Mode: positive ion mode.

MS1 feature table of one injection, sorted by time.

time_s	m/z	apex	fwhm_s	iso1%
7	158.001	6.0e1	4	-
18	145.931	4.2e1	8	-
23	130.008	3.2e1	23	-
23	117.934	3.4e1	4	-
25	145.931	4.2e1	8	-
27	117.937	4.4e1	6	-
29	186.958	4.9e1	19	-
31	143.961	4.5e1	31	-
32	102.013	3.2e1	15	-
33	117.936	3.5e1	12	-
35	118.943	4.2e1	35	-
36	143.959	3.8e1	5	-
40	128.953	5.2e1	4	-
41	112.113	4.3e1	3	-
42	129.140	6.0e1	4	-
43	638.867	1.3e2	3	-
43	413.879	8.8e1	2	-
43	149.953	6.3e1	3	-
43	265.929	6.2e1	4	-
43	411.916	5.9e1	4	-
43	558.847	3.6e1	3	-
43	382.922	1.4e2	3	-
43	639.866	1.2e2	3	-
43	384.920	1.2e2	4	-
43	201.974	1.2e2	3	-
43	184.963	1.2e2	3	-
43	426.890	1.1e2	3	-
43	410.914	9.6e1	3	-
43	654.842	8.6e1	3	-
43	656.842	8.1e1	3	66
43	100.025	8.0e1	4	-
43	442.868	7.8e1	4	-
43	383.922	7.5e1	3	-
43	540.866	7.3e1	3	-
43	524.885	6.9e1	2	-
43	123.042	6.8e1	4	-
43	105.004	6.6e1	4	-
43	239.966	6.4e1	3	-
43	412.913	6.2e1	2	-
43	542.863	6.1e1	3	-
43	110.267	5.0e1	3	-
43	672.815	4.7e1	3	59
43	156.018	3.8e1	4	-
43	115.990	3.5e1	3	-
43	512.868	3.3e1	3	-
43	110.313	3.2e1	3	-
44	183.964	8.3e1	4	-
44	263.931	7.0e1	2	-
44	398.895	6.8e1	3	-
44	133.000	6.1e1	4	-
44	222.906	6.0e1	4	-
44	129.022	5.3e1	2	-
44	224.907	3.8e1	4	-
44	152.039	3.6e1	4	-
44	151.954	3.5e1	3	-
44	284.923	3.4e1	3	-
44	130.019	3.8e1	5	-
47	462.759	1.1e2	2	-
47	207.893	9.3e1	2	-
47	1047.432	7.0e1	3	-
48	822.523	9.7e1	4	-
48	874.485	1.3e2	2	-
48	996.412	9.9e1	2	-
49	956.461	6.8e1	3	-
50	275.845	1.2e2	2	-
50	484.701	8.4e1	3	-
51	104.402	5.3e1	2	-
51	104.357	8.4e1	2	-
52	159.075	9.7e1	3	-
52	102.054	9.2e1	3	-
52	214.060	7.8e1	3	-
52	120.066	5.1e1	3	-
52	298.990	3.4e1	4	-
52	219.027	1.0e2	6	-
53	455.104	9.3e1	3	-
54	263.084	6.8e1	3	-
54	605.000	5.1e1	9	-
54	191.103	7.9e1	3	-
55	1201.203	1.0e2	2	-
55	246.058	9.2e1	4	-
55	117.074	7.9e1	3	-
55	203.151	6.5e1	4	-
56	145.051	1.3e2	3	-
56	337.087	1.0e2	3	-
56	1543.312	9.6e1	2	-
56	1163.246	8.5e1	2	-
56	360.143	8.4e1	2	-
56	163.061	8.1e1	3	-
56	396.043	7.8e1	3	-
56	106.050	7.3e1	5	-
56	115.040	5.7e1	4	-
56	131.033	5.5e1	4	-
56	203.147	5.5e1	4	-
56	129.019	5.1e1	4	-
56	228.051	4.4e1	3	-
56	476.004	4.2e1	3	-
56	143.036	3.9e1	3	-
56	861.086	3.8e1	4	-
56	134.045	3.8e1	4	-
56	365.091	1.2e2	3	-
56	495.008	9.2e1	4	-
56	249.034	9.0e1	4	-
56	377.040	8.6e1	3	-
56	133.062	7.9e1	4	-
56	225.016	7.2e1	2	-
56	821.160	7.0e1	3	-
56	542.060	5.3e1	3	-
56	157.013	5.0e1	5	-
56	397.032	4.8e1	6	-
56	744.069	4.1e1	4	-
56	513.950	3.4e1	4	-
56	335.063	3.3e1	4	-
56	123.056	3.2e1	2	-
57	133.059	5.6e1	8	-
58	230.990	9.8e1	8	-
58	265.012	3.2e1	6	-
59	118.086	8.7e1	6	-
60	277.029	7.9e1	7	-
60	131.036	3.6e1	3	-
60	332.129	3.6e1	6	-
60	435.943	7.6e1	14	-
62	175.116	8.7e1	7	-
64	193.928	3.4e1	14	-
64	141.959	1.1e2	9	-
66	157.014	3.4e1	16	-
67	334.000	4.9e1	5	-
68	130.052	4.5e1	5	-
69	277.028	4.4e1	3	-
69	175.118	3.8e1	8	-
70	346.040	4.2e1	8	-
70	318.035	1.2e2	19	-
70	340.077	3.7e1	7	-
71	310.089	8.6e1	6	-
71	332.989	6.2e1	4	-
71	334.000	6.1e1	3	-
71	233.059	4.8e1	8	-
72	162.024	3.4e1	5	-
72	141.017	6.2e1	4	-
72	435.949	5.2e1	7	-
73	177.038	6.7e1	8	-
73	705.068	4.4e1	6	-
73	141.019	6.2e1	3	-
74	124.039	7.6e1	4	-
74	256.083	7.5e1	4	-
74	332.992	6.4e1	5	-
74	256.080	6.2e1	5	-
74	333.996	5.2e1	4	-
76	318.039	9.2e1	9	-
78	348.066	5.1e1	4	-
78	115.040	4.2e1	3	-
79	277.026	8.8e1	8	-
79	334.002	8.1e1	14	-
81	304.037	4.1e1	6	-
82	130.967	3.5e1	19	-
83	128.953	3.8e1	23	-
84	277.032	5.5e1	8	-
84	158.004	4.4e1	8	-
85	346.042	4.8e1	8	-
85	360.996	3.3e1	8	-
86	340.077	8.2e1	9	17
86	721.023	3.2e1	7	-
86	150.058	9.8e1	6	-
86	133.031	6.3e1	6	-
86	332.132	3.3e1	4	-
87	615.166	5.4e1	6	-
87	233.057	1.1e2	8	-
87	162.023	7.6e1	9	-
87	311.087	4.9e1	7	-
88	974.181	7.9e1	6	50
88	308.517	4.3e1	6	-
89	482.095	9.8e1	7	23
89	664.096	8.5e1	7	-
95	454.983	3.2e1	7	-
96	287.969	4.2e1	7	-
97	280.082	1.2e2	4	-
97	413.953	6.8e1	11	-
97	639.101	4.3e1	6	-
97	334.000	1.3e2	11	26
97	360.032	5.1e1	6	-
97	412.949	4.1e1	8	-
98	304.038	9.0e1	9	-
98	397.981	3.5e1	6	-
99	415.956	3.8e1	10	-
99	334.996	3.2e1	3	-
100	211.963	9.3e1	7	-
100	326.963	7.3e1	7	-
100	228.007	3.7e1	7	-
101	228.968	9.9e1	7	-
102	256.966	5.4e1	3	-
108	270.099	5.3e1	3	-
108	124.041	3.9e1	2	-
111	309.021	5.4e1	6	-
111	470.098	1.2e2	3	35
111	424.065	4.2e1	3	-
111	145.050	4.1e1	4	-
113	182.082	1.3e2	5	-
113	308.081	1.1e2	4	-
113	312.125	7.9e1	3	-
113	355.068	6.1e1	4	-
113	130.050	5.1e1	5	-
